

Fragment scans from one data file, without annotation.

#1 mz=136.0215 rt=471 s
strong (>30%): 136.0214
weak (<5%): 109.0106
